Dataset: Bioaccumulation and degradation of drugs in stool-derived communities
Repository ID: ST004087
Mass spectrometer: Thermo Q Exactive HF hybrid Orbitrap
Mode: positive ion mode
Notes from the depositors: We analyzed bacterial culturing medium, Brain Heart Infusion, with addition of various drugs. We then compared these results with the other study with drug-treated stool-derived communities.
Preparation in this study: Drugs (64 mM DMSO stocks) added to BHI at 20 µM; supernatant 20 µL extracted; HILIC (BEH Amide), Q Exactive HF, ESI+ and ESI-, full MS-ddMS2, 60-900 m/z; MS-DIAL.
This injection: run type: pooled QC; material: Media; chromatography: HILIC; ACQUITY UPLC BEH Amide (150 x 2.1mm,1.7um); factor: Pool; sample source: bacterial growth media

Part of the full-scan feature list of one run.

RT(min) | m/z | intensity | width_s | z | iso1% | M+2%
2.59 | 354.164 | 1.4e6 | 2 | - | - | -
2.59 | 330.130 | 1.2e6 | 2 | - | - | -
2.59 | 557.819 | 1.2e6 | 2 | 2 | 79 | -
2.59 | 342.164 | 1.2e6 | 2 | - | - | -
2.59 | 359.229 | 1.2e6 | 3 | - | - | -
2.59 | 463.217 | 1.1e6 | 1 | - | - | -
2.59 | 276.144 | 1.1e6 | 3 | - | - | -
2.59 | 334.197 | 1.1e6 | 5 | - | - | -
2.59 | 472.205 | 1.0e6 | 2 | - | - | -
2.59 | 510.233 | 9.6e5 | 2 | - | - | -
2.59 | 378.127 | 9.5e5 | 2 | - | - | -
2.59 | 561.285 | 8.7e5 | 2 | - | - | -
2.59 | 381.211 | 8.4e5 | 2 | - | - | -
2.59 | 368.180 | 7.7e5 | 2 | - | - | -
2.59 | 111.590 | 6.4e5 | 3 | - | - | -
2.59 | 339.165 | 6.2e5 | 3 | - | - | -
2.59 | 324.155 | 5.7e5 | 5 | - | - | -
2.59 | 174.087 | 5.4e5 | 6 | - | - | -
2.59 | 180.087 | 5.3e5 | 3 | - | - | -
2.59 | 353.180 | 4.8e5 | 4 | - | - | -
2.59 | 383.229 | 4.2e5 | 3 | - | - | -
2.59 | 242.150 | 3.8e5 | 4 | - | - | -
2.59 | 422.214 | 3.8e5 | 2 | - | - | -
2.60 | 585.324 | 5.0e6 | 3 | 1 | 26 | -
2.60 | 668.362 | 4.7e6 | 3 | 1 | 37 | 9
2.60 | 144.102 | 4.3e6 | 2 | - | - | -
2.60 | 252.109 | 4.1e6 | 4 | - | - | -
2.60 | 488.251 | 3.8e6 | 3 | 1 | 28 | -
2.60 | 690.344 | 3.2e6 | 2 | 1 | 34 | -
2.60 | 207.080 | 2.6e6 | 3 | - | - | -
2.60 | 728.305 | 2.4e6 | 2 | 1 | 37 | -
2.60 | 251.106 | 2.1e6 | 3 | - | - | -
2.60 | 329.182 | 1.8e6 | 6 | - | - | -
2.60 | 330.166 | 1.4e6 | 2 | - | - | -
2.60 | 310.176 | 1.4e6 | 3 | - | - | -
2.60 | 471.189 | 1.2e6 | 2 | - | - | -
2.60 | 213.123 | 1.1e6 | 5 | - | - | -
2.60 | 430.266 | 9.9e5 | 2 | - | - | -
2.60 | 198.097 | 9.5e5 | 3 | - | - | -
2.60 | 479.298 | 8.6e5 | 4 | - | - | -
2.60 | 470.334 | 8.2e5 | 3 | - | - | -
2.60 | 447.259 | 7.2e5 | 2 | - | - | -
2.60 | 342.214 | 6.7e5 | 6 | - | - | -
2.60 | 542.246 | 6.0e5 | 2 | - | - | -
2.60 | 367.195 | 5.9e5 | 2 | - | - | -
2.60 | 677.398 | 5.8e5 | 2 | - | - | -
2.60 | 365.192 | 5.8e5 | 3 | - | - | -
2.60 | 144.066 | 5.7e5 | 3 | - | - | -
2.60 | 160.097 | 5.3e5 | 3 | - | - | -
2.60 | 401.239 | 4.9e5 | 4 | - | - | -
2.60 | 329.218 | 4.5e5 | 2 | - | - | -
2.60 | 304.170 | 4.2e5 | 3 | - | - | -
2.60 | 281.161 | 3.9e5 | 3 | - | - | -
2.60 | 224.092 | 3.9e5 | 2 | - | - | -
2.60 | 208.181 | 3.8e5 | 2 | - | - | -
2.61 | 134.081 | 3.2e6 | 2 | - | - | -
2.61 | 197.089 | 2.1e6 | 2 | - | - | -
2.61 | 345.213 | 1.7e6 | 3 | - | - | -
2.61 | 102.055 | 1.1e6 | 2 | - | - | -
2.61 | 366.165 | 7.5e5 | 3 | - | - | -
2.61 | 395.203 | 6.8e5 | 4 | - | - | -
2.61 | 665.331 | 5.0e5 | 2 | - | - | -
2.61 | 316.127 | 4.8e5 | 2 | - | - | -
2.61 | 377.192 | 4.4e5 | 4 | - | - | -
2.61 | 88.076 | 4.2e5 | 4 | - | - | -
2.61 | 437.215 | 4.9e6 | 2 | 1 | 21 | 7
2.61 | 294.145 | 4.3e6 | 2 | - | - | -
2.61 | 129.102 | 3.7e6 | 2 | - | - | -
2.61 | 454.266 | 2.7e6 | 2 | 1 | 19 | -
2.61 | 190.107 | 1.4e6 | 4 | - | - | -
2.61 | 391.197 | 1.3e6 | 2 | 1 | 19 | -
2.61 | 148.043 | 1.1e6 | 2 | - | - | -
2.61 | 776.346 | 8.5e5 | 3 | 1 | 40 | -
2.61 | 368.229 | 8.4e5 | 4 | - | - | -
2.61 | 291.155 | 8.2e5 | 4 | - | - | -
2.61 | 337.161 | 7.9e5 | 3 | - | - | -
2.61 | 429.234 | 6.3e5 | 3 | - | - | -
2.61 | 227.139 | 4.2e5 | 2 | - | - | -
2.61 | 293.113 | 4.0e5 | 2 | - | - | -
2.62 | 283.127 | 3.4e6 | 4 | 1 | 12 | -
2.62 | 127.050 | 3.3e6 | 2 | - | - | -
2.62 | 385.219 | 2.8e6 | 2 | 1 | 13 | -
2.62 | 304.187 | 2.6e6 | 2 | 1 | 14 | -
2.62 | 401.287 | 2.6e6 | 4 | 1 | 22 | -
2.62 | 387.271 | 2.6e6 | 2 | - | - | -
2.62 | 351.176 | 2.5e6 | 4 | 1 | 13 | -
2.62 | 302.171 | 2.0e6 | 3 | - | - | -
2.62 | 578.249 | 1.9e6 | 2 | - | - | -
2.62 | 373.208 | 1.3e6 | 5 | - | - | -
2.62 | 285.144 | 1.2e6 | 3 | - | - | -
2.62 | 157.097 | 1.1e6 | 2 | - | - | -
2.62 | 506.298 | 1.1e6 | 4 | 1 | 49 | -
2.62 | 349.208 | 1.1e6 | 2 | - | - | -
2.62 | 366.177 | 1.0e6 | 2 | - | - | -
2.62 | 594.324 | 8.9e5 | 2 | - | - | -
2.62 | 413.239 | 8.0e5 | 5 | - | - | -
2.62 | 471.256 | 8.0e5 | 2 | - | - | -
2.62 | 471.220 | 7.2e5 | 2 | - | - | -
2.62 | 417.234 | 6.4e5 | 6 | - | - | -
2.62 | 310.140 | 6.3e5 | 2 | - | - | -
2.62 | 405.180 | 6.3e5 | 2 | - | - | -
2.62 | 240.134 | 6.1e5 | 2 | - | - | -
2.62 | 288.119 | 6.0e5 | 2 | - | - | -
2.62 | 176.104 | 5.7e5 | 3 | - | - | -
2.62 | 446.261 | 5.7e5 | 3 | - | - | -
2.62 | 568.272 | 5.6e5 | 2 | - | - | -
2.62 | 527.319 | 5.1e5 | 3 | - | - | -
2.62 | 399.224 | 5.0e5 | 3 | - | - | -
2.62 | 375.224 | 4.6e5 | 5 | - | - | -
2.62 | 284.161 | 4.4e5 | 3 | - | - | -
2.62 | 459.245 | 4.3e5 | 3 | - | - | -
2.62 | 431.250 | 3.7e5 | 4 | - | - | -
2.63 | 245.077 | 4.8e6 | 2 | - | - | -
2.63 | 169.097 | 3.9e6 | 2 | 1 | 10 | -
2.63 | 217.082 | 3.8e6 | 2 | 1 | 11 | -
2.63 | 258.145 | 2.5e6 | 2 | 1 | 15 | -
2.63 | 603.314 | 2.3e6 | 5 | 1 | 43 | -
2.63 | 407.229 | 1.7e6 | 3 | 1 | 25 | -
2.63 | 336.159 | 1.2e6 | 2 | - | - | -
2.63 | 477.219 | 1.0e6 | 1 | - | - | -
2.63 | 355.197 | 9.7e5 | 2 | - | - | -
2.63 | 776.425 | 9.6e5 | 2 | 2 | 61 | -
2.63 | 632.322 | 9.2e5 | 2 | - | - | -
2.63 | 447.245 | 9.2e5 | 2 | - | - | -
2.63 | 152.071 | 8.6e5 | 2 | - | - | -
2.63 | 65.285 | 7.9e5 | 2 | - | - | -
2.63 | 520.298 | 7.2e5 | 2 | - | - | -
2.63 | 112.100 | 7.1e5 | 2 | - | - | -
2.63 | 435.245 | 7.1e5 | 2 | - | - | -
2.63 | 409.182 | 6.6e5 | 2 | - | - | -
2.63 | 256.129 | 6.4e5 | 3 | - | - | -
2.63 | 65.286 | 5.7e5 | 3 | - | - | -
2.63 | 785.439 | 5.5e5 | 2 | - | - | -
2.63 | 513.303 | 5.2e5 | 3 | - | - | -
2.63 | 298.137 | 4.7e5 | 6 | - | - | -
2.63 | 821.386 | 4.6e5 | 2 | - | - | -
2.63 | 272.124 | 4.1e5 | 5 | - | - | -
2.63 | 262.142 | 4.1e5 | 2 | - | - | -
2.63 | 122.081 | 3.8e5 | 4 | - | - | -
2.63 | 501.292 | 3.8e5 | 2 | - | - | -
2.63 | 432.246 | 3.7e5 | 3 | - | - | -
2.63 | 312.111 | 2.5e6 | 5 | 1 | 18 | -
2.63 | 247.140 | 2.2e6 | 2 | - | - | -
2.63 | 763.913 | 1.7e6 | 2 | 2 | 77 | -
2.63 | 408.198 | 9.9e5 | 3 | - | - | -
2.63 | 878.423 | 8.0e5 | 2 | - | - | -
2.63 | 314.135 | 7.1e5 | 2 | - | - | -
2.64 | 320.182 | 5.3e6 | 4 | 1 | 11 | -
2.64 | 279.137 | 4.9e6 | 3 | - | - | -
2.64 | 303.145 | 4.7e6 | 2 | - | - | -
2.64 | 277.085 | 4.4e6 | 2 | - | - | -
2.64 | 856.441 | 3.9e6 | 2 | 1 | 43 | 14
2.64 | 578.285 | 2.8e6 | 2 | 1 | 25 | -
2.64 | 761.436 | 1.4e6 | 3 | 2 | 71 | -
2.64 | 265.122 | 9.6e5 | 2 | - | - | -
2.64 | 393.250 | 8.5e5 | 2 | - | - | -
2.64 | 403.219 | 7.7e5 | 6 | - | - | -
2.64 | 329.146 | 6.9e5 | 3 | - | - | -
2.64 | 280.130 | 6.9e5 | 2 | - | - | -
2.64 | 626.869 | 6.6e5 | 2 | - | - | -
2.64 | 145.097 | 5.9e5 | 2 | - | - | -
2.64 | 240.106 | 5.1e5 | 2 | - | - | -
2.64 | 342.156 | 5.0e5 | 2 | - | - | -
2.64 | 171.113 | 4.9e5 | 5 | - | - | -
2.64 | 534.258 | 4.8e5 | 3 | - | - | -
2.64 | 535.251 | 4.6e5 | 2 | - | - | -
2.64 | 663.382 | 4.4e5 | 3 | - | - | -
2.64 | 352.151 | 4.3e5 | 4 | - | - | -
2.64 | 600.267 | 4.3e5 | 2 | - | - | -
2.64 | 294.101 | 4.2e5 | 4 | - | - | -
2.64 | 444.209 | 4.0e5 | 4 | - | - | -
2.64 | 351.165 | 3.9e5 | 4 | - | - | -
2.64 | 331.161 | 3.8e5 | 2 | - | - | -
2.65 | 280.090 | 1.3e6 | 2 | - | - | -
2.65 | 239.150 | 1.1e6 | 3 | - | - | -
2.65 | 341.182 | 9.9e5 | 3 | - | - | -
2.65 | 171.076 | 9.0e5 | 2 | - | - | -
2.65 | 241.082 | 5.4e5 | 2 | - | - | -
2.65 | 228.098 | 4.5e5 | 4 | - | - | -
2.65 | 848.929 | 4.2e5 | 2 | 2 | 113 | -
2.65 | 400.198 | 4.1e5 | 3 | - | - | -
2.65 | 288.166 | 3.7e5 | 2 | - | - | -
2.65 | 237.090 | 3.4e6 | 2 | - | - | -
2.65 | 337.679 | 2.4e6 | 2 | 2 | 33 | -
2.65 | 504.246 | 1.5e6 | 3 | 1 | 28 | -
2.65 | 130.050 | 1.5e6 | 7 | - | - | -
2.65 | 194.165 | 1.1e6 | 3 | - | - | -
2.65 | 198.073 | 1.1e6 | 2 | - | - | -
2.65 | 447.227 | 9.9e5 | 3 | - | - | -
2.65 | 433.194 | 9.2e5 | 2 | - | - | -
2.65 | 216.098 | 8.4e5 | 3 | - | - | -
2.65 | 104.582 | 8.2e5 | 2 | - | - | -
2.65 | 474.256 | 6.5e5 | 13 | - | - | -
2.65 | 466.207 | 5.4e5 | 3 | - | - | -
2.65 | 435.271 | 5.2e5 | 5 | - | - | -
2.65 | 211.105 | 5.1e5 | 2 | - | - | -
2.65 | 114.103 | 4.3e5 | 4 | - | - | -
2.65 | 65.040 | 4.3e5 | 3 | - | - | -
2.65 | 129.055 | 4.1e5 | 2 | - | - | -
2.65 | 385.073 | 3.8e5 | 2 | - | - | -
2.66 | 239.103 | 4.2e6 | 3 | - | - | -
2.66 | 130.086 | 2.8e6 | 2 | - | - | -
2.66 | 112.076 | 2.3e6 | 2 | - | - | -
2.66 | 528.266 | 1.9e6 | 2 | - | - | -
2.66 | 347.156 | 1.9e6 | 2 | - | - | -
2.66 | 158.081 | 1.7e6 | 2 | - | - | -
2.66 | 436.216 | 1.5e6 | 6 | - | - | -
2.66 | 391.231 | 1.2e6 | 2 | - | - | -
2.66 | 74.927 | 8.9e5 | 3 | - | - | -
2.66 | 300.167 | 7.0e5 | 3 | - | - | -
2.66 | 547.251 | 6.6e5 | 2 | - | - | -
2.66 | 340.198 | 6.0e5 | 2 | - | - | -
2.66 | 350.174 | 5.7e5 | 2 | - | - | -
2.66 | 177.089 | 5.6e5 | 2 | - | - | -
2.66 | 65.039 | 5.1e5 | 3 | - | - | -
2.66 | 110.060 | 5.1e5 | 3 | - | - | -
2.66 | 74.928 | 5.0e5 | 2 | - | - | -
2.66 | 355.161 | 4.6e5 | 3 | - | - | -
2.66 | 543.314 | 4.3e5 | 4 | - | - | -
2.66 | 107.061 | 4.1e5 | 2 | - | - | -
2.66 | 513.340 | 4.0e5 | 2 | - | - | -
2.66 | 159.113 | 3.9e5 | 2 | - | - | -
2.66 | 123.055 | 3.8e5 | 16 | - | - | -
2.66 | 168.585 | 3.7e5 | 2 | - | - | -
2.67 | 440.250 | 5.0e6 | 2 | 1 | 20 | -
2.67 | 331.198 | 4.8e6 | 3 | 1 | 14 | -
2.67 | 276.155 | 4.8e6 | 5 | 1 | 11 | -
2.67 | 359.265 | 4.0e6 | 3 | - | - | -
2.67 | 619.328 | 2.2e6 | 4 | 1 | 46 | -
2.67 | 133.074 | 2.1e6 | 2 | - | - | -
2.67 | 350.138 | 1.5e6 | 2 | - | - | -
2.67 | 400.219 | 1.4e6 | 6 | 1 | 21 | -
2.67 | 128.071 | 1.2e6 | 9 | - | - | -
2.67 | 254.186 | 1.0e6 | 2 | - | - | -
2.67 | 147.076 | 9.1e5 | 3 | - | - | -
2.67 | 164.092 | 9.0e5 | 4 | - | - | -
2.67 | 307.161 | 8.7e5 | 2 | - | - | -
2.67 | 445.229 | 8.3e5 | 3 | - | - | -
2.67 | 215.102 | 7.9e5 | 2 | - | - | -
2.67 | 227.101 | 7.2e5 | 3 | - | - | -
2.67 | 852.498 | 6.9e5 | 2 | - | - | -
2.67 | 114.066 | 6.3e5 | 4 | - | - | -
2.67 | 254.111 | 6.2e5 | 2 | - | - | -
2.67 | 773.430 | 6.1e5 | 2 | - | - | -
2.67 | 318.130 | 6.0e5 | 2 | - | - | -
2.67 | 500.272 | 5.6e5 | 5 | - | - | -
2.67 | 412.219 | 5.5e5 | 2 | - | - | -
2.67 | 603.337 | 5.2e5 | 2 | - | - | -
2.67 | 255.145 | 4.9e5 | 2 | - | - | -
2.67 | 315.155 | 4.7e5 | 8 | - | - | -
2.67 | 111.044 | 4.3e5 | 3 | - | - | -
2.67 | 444.318 | 4.3e5 | 6 | - | - | -
2.67 | 472.277 | 3.9e5 | 6 | - | - | -
2.67 | 421.229 | 3.8e5 | 2 | - | - | -
2.67 | 267.109 | 5.0e6 | 2 | 1 | 12 | -
2.67 | 575.282 | 4.7e6 | 5 | - | - | -
2.67 | 198.087 | 4.5e6 | 2 | - | - | -
2.67 | 248.132 | 3.9e6 | 2 | - | - | -
2.67 | 401.203 | 1.8e6 | 3 | - | - | -
2.67 | 264.101 | 1.7e6 | 2 | - | - | -
2.67 | 262.128 | 1.6e6 | 4 | - | - | -
2.67 | 458.261 | 1.6e6 | 3 | - | - | -
2.67 | 310.167 | 1.3e6 | 5 | 2 | 39 | -
2.67 | 488.271 | 1.2e6 | 3 | - | - | -
2.67 | 374.138 | 1.2e6 | 2 | - | - | -
2.67 | 91.052 | 1.2e6 | 2 | - | - | -
2.67 | 266.186 | 1.0e6 | 2 | - | - | -
2.67 | 531.278 | 1.0e6 | 2 | - | - | -
2.67 | 314.171 | 9.0e5 | 4 | - | - | -
2.67 | 201.123 | 8.0e5 | 7 | - | - | -
2.67 | 340.150 | 7.7e5 | 3 | - | - | -
2.67 | 265.058 | 7.4e5 | 2 | - | - | -
2.67 | 131.082 | 6.8e5 | 2 | - | - | -
2.67 | 475.252 | 6.2e5 | 2 | - | - | -
2.67 | 407.265 | 5.8e5 | 4 | - | - | -
2.67 | 464.215 | 5.3e5 | 2 | - | - | -
2.67 | 615.336 | 4.7e5 | 3 | - | - | -
2.67 | 202.123 | 4.7e5 | 11 | - | - | -
2.67 | 69.812 | 4.6e5 | 2 | - | - | -
2.67 | 173.128 | 3.9e5 | 8 | - | - | -
2.68 | 373.281 | 3.1e6 | 4 | 1 | 19 | -
2.68 | 527.246 | 2.7e6 | 2 | - | - | -
2.68 | 279.101 | 2.5e6 | 2 | - | - | -
2.68 | 281.113 | 2.5e6 | 2 | 1 | 18 | -
2.68 | 465.282 | 1.5e6 | 3 | - | - | -
2.68 | 366.164 | 1.2e6 | 3 | - | - | -
2.68 | 195.113 | 7.8e5 | 2 | - | - | -
2.68 | 275.124 | 7.5e5 | 2 | - | - | -
2.68 | 549.229 | 6.4e5 | 2 | - | - | -
2.68 | 412.183 | 6.0e5 | 2 | - | - | -
2.68 | 388.208 | 5.4e5 | 6 | - | - | -
2.68 | 687.356 | 5.4e5 | 2 | - | - | -
2.68 | 423.235 | 4.7e5 | 3 | - | - | -
2.68 | 308.127 | 4.3e5 | 4 | - | - | -
2.68 | 277.139 | 2.0e6 | 5 | 1 | 12 | -
2.68 | 157.061 | 1.8e6 | 3 | - | - | -
2.68 | 562.254 | 1.6e6 | 3 | - | - | -
2.68 | 333.140 | 9.5e5 | 2 | - | - | -
2.68 | 325.149 | 7.8e5 | 2 | - | - | -
2.68 | 589.319 | 6.9e5 | 2 | - | - | -
2.68 | 266.160 | 5.4e5 | 2 | - | - | -
2.68 | 767.358 | 4.4e5 | 2 | - | - | -
2.69 | 86.097 | 5.3e6 | 4 | - | - | -
2.69 | 244.129 | 4.7e6 | 4 | - | - | -
2.69 | 306.166 | 3.9e6 | 4 | 1 | 17 | -
2.69 | 576.286 | 1.7e6 | 4 | 1 | 24 | -
2.69 | 233.150 | 1.5e6 | 3 | - | - | -
2.69 | 268.127 | 1.5e6 | 2 | - | - | -
2.69 | 546.277 | 1.5e6 | 2 | 1 | 24 | -
2.69 | 388.135 | 1.0e6 | 2 | - | - | -
2.69 | 133.061 | 1.0e6 | 3 | - | - | -
2.69 | 527.281 | 9.4e5 | 4 | - | - | -
2.69 | 382.245 | 8.4e5 | 2 | - | - | -
2.69 | 491.283 | 6.9e5 | 2 | - | - | -
2.69 | 61.536 | 5.7e5 | 2 | - | - | -
2.69 | 242.114 | 5.2e5 | 2 | - | - | -
2.69 | 857.424 | 4.3e5 | 2 | - | - | -
2.69 | 524.246 | 3.7e5 | 2 | - | - | -
2.70 | 317.182 | 4.8e6 | 6 | 1 | 15 | -
2.70 | 437.203 | 4.6e6 | 3 | 1 | 24 | -
2.70 | 290.171 | 4.5e6 | 2 | 1 | 12 | -
2.70 | 497.272 | 4.0e6 | 3 | 1 | 31 | -
2.70 | 528.230 | 2.5e6 | 2 | 1 | 26 | -
2.70 | 423.198 | 2.2e6 | 3 | 1 | 17 | -
2.70 | 280.202 | 1.9e6 | 2 | - | - | -
2.70 | 271.129 | 1.7e6 | 2 | - | - | -
2.70 | 118.061 | 1.5e6 | 2 | - | - | -
2.70 | 374.203 | 1.3e6 | 2 | - | - | -
2.70 | 276.138 | 8.3e5 | 2 | - | - | -
2.70 | 415.219 | 7.1e5 | 4 | - | - | -
2.70 | 433.229 | 6.4e5 | 5 | - | - | -
2.70 | 270.158 | 6.0e5 | 3 | - | - | -
2.70 | 425.251 | 5.9e5 | 5 | - | - | -
2.70 | 273.145 | 5.4e5 | 2 | - | - | -
2.70 | 541.345 | 4.5e5 | 2 | - | - | -
2.70 | 459.245 | 4.4e5 | 2 | - | - | -
2.70 | 61.537 | 4.2e5 | 3 | - | - | -
2.70 | 563.304 | 4.1e5 | 2 | - | - | -
2.70 | 465.218 | 4.0e5 | 2 | - | - | -
2.70 | 210.043 | 4.0e5 | 4 | - | - | -
2.70 | 83.061 | 2.2e6 | 2 | - | - | -
2.70 | 214.119 | 2.2e6 | 2 | - | - | -
2.70 | 375.187 | 2.0e6 | 3 | - | - | -
2.70 | 530.295 | 8.9e5 | 2 | - | - | -
2.70 | 418.230 | 8.8e5 | 2 | - | - | -
2.70 | 462.256 | 7.9e5 | 2 | - | - | -
2.70 | 67.289 | 7.5e5 | 2 | - | - | -
2.70 | 363.151 | 7.1e5 | 2 | - | - | -
2.70 | 391.219 | 6.8e5 | 4 | - | - | -
2.70 | 484.324 | 6.5e5 | 3 | - | - | -
2.70 | 199.108 | 6.5e5 | 2 | - | - | -
2.70 | 492.267 | 6.2e5 | 4 | - | - | -
2.70 | 67.291 | 5.4e5 | 2 | - | - | -
2.70 | 337.199 | 5.4e5 | 2 | - | - | -
2.70 | 463.240 | 5.0e5 | 2 | - | - | -
2.70 | 508.239 | 4.9e5 | 4 | - | - | -
2.70 | 372.188 | 4.8e5 | 3 | - | - | -
2.70 | 367.198 | 4.1e5 | 2 | - | - | -
2.71 | 755.394 | 3.7e6 | 2 | 1 | 45 | 10
2.71 | 315.166 | 3.6e6 | 2 | 1 | 13 | -
2.71 | 362.192 | 1.7e6 | 5 | - | - | -
2.71 | 278.117 | 1.5e6 | 2 | - | - | -
2.71 | 84.045 | 1.5e6 | 3 | - | - | -
2.71 | 635.283 | 1.3e6 | 4 | - | - | -
2.71 | 121.063 | 1.0e6 | 2 | - | - | -
2.71 | 646.341 | 9.9e5 | 2 | - | - | -
2.71 | 244.166 | 8.9e5 | 2 | - | - | -
2.71 | 328.198 | 7.9e5 | 2 | - | - | -
2.71 | 377.203 | 7.8e5 | 3 | - | - | -
2.71 | 419.214 | 7.8e5 | 8 | - | - | -
2.71 | 671.351 | 6.6e5 | 2 | 1 | 59 | -
2.71 | 565.262 | 6.0e5 | 4 | - | - | -
2.71 | 432.245 | 5.9e5 | 4 | - | - | -
2.71 | 485.272 | 5.9e5 | 5 | - | - | -
2.71 | 206.102 | 5.3e5 | 2 | - | - | -
2.71 | 276.146 | 4.8e5 | 3 | - | - | -
2.71 | 503.282 | 4.8e5 | 2 | - | - | -
2.71 | 251.114 | 4.7e5 | 2 | - | - | -
2.71 | 149.023 | 4.7e5 | 14 | - | - | -
2.71 | 385.208 | 4.6e5 | 4 | - | - | -
2.71 | 461.224 | 4.1e5 | 4 | - | - | -
2.72 | 466.227 | 4.3e6 | 3 | 1 | 24 | -
2.72 | 304.150 | 4.2e6 | 3 | 1 | 11 | -
2.72 | 348.177 | 3.7e6 | 4 | 1 | 17 | -
2.72 | 343.198 | 2.7e6 | 10 | - | - | -
2.72 | 456.318 | 2.4e6 | 4 | 1 | 25 | -
2.72 | 381.187 | 1.6e6 | 3 | - | - | -
2.72 | 333.177 | 1.6e6 | 5 | - | - | -
2.72 | 373.256 | 1.4e6 | 2 | - | - | -
2.72 | 311.124 | 1.3e6 | 2 | - | - | -
2.72 | 361.208 | 1.2e6 | 6 | - | - | -
2.72 | 337.161 | 1.1e6 | 3 | - | - | -
2.72 | 545.236 | 1.1e6 | 2 | 1 | 30 | -
2.72 | 506.235 | 1.1e6 | 2 | - | - | -
2.72 | 665.314 | 1.0e6 | 2 | - | - | -
2.72 | 288.155 | 9.9e5 | 3 | - | - | -
2.72 | 513.340 | 9.2e5 | 2 | - | - | -
2.72 | 892.447 | 9.1e5 | 2 | 2 | 70 | -
2.72 | 879.457 | 8.7e5 | 2 | 1 | 58 | -
2.72 | 606.299 | 8.4e5 | 2 | - | - | -
